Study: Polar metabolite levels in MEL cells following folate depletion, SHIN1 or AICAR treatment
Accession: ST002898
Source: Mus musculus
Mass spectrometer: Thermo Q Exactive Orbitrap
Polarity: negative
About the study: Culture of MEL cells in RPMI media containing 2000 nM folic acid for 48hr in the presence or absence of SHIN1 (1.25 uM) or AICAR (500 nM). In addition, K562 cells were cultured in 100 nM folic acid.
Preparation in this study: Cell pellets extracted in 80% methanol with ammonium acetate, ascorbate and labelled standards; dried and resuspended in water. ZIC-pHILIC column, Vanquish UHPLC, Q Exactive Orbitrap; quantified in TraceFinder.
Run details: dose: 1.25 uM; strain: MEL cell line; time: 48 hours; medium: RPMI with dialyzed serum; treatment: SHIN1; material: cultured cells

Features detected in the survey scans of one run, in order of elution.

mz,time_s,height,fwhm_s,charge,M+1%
376.985,647,1.2e5,16,-,-
87.998,647,1.2e5,11,-,-
154.983,647,1.1e5,11,-,-
214.960,647,1.0e5,11,-,-
186.041,647,7.7e4,21,-,-
552.924,647,6.1e4,9,-,-
198.986,650,9.0e5,23,-,-
88.988,650,5.4e5,18,-,-
580.060,650,2.5e5,9,-,-
480.982,650,2.3e5,16,-,-
316.937,650,2.3e5,16,-,-
203.000,650,2.2e5,23,-,-
174.947,650,2.2e5,16,-,-
105.031,650,2.2e5,9,-,-
290.020,650,2.0e5,16,-,-
365.053,650,1.9e5,11,-,-
186.004,650,1.7e5,9,-,-
224.978,650,1.5e5,14,-,-
193.035,650,1.5e5,14,-,-
536.069,650,1.4e5,9,-,-
237.025,650,1.3e5,9,-,-
105.008,650,1.3e5,14,-,-
502.950,650,1.2e5,13,1,49
394.940,650,1.0e5,9,-,-
232.961,650,9.7e4,18,-,-
141.019,650,9.7e4,11,-,-
170.993,652,9.1e5,14,-,-
507.042,652,3.6e5,7,1,14
161.045,652,3.1e5,14,-,-
194.946,652,1.8e5,11,-,-
350.073,652,1.7e5,18,-,-
115.023,652,9.8e4,9,-,-
506.046,652,8.7e4,7,-,-
159.030,652,5.5e4,9,-,-
321.046,654,7.5e5,14,-,-
349.022,654,6.5e5,11,-,-
277.037,654,1.6e5,11,-,-
249.042,654,1.2e5,9,-,-
426.982,656,5.9e5,14,-,-
407.007,656,5.0e5,9,-,-
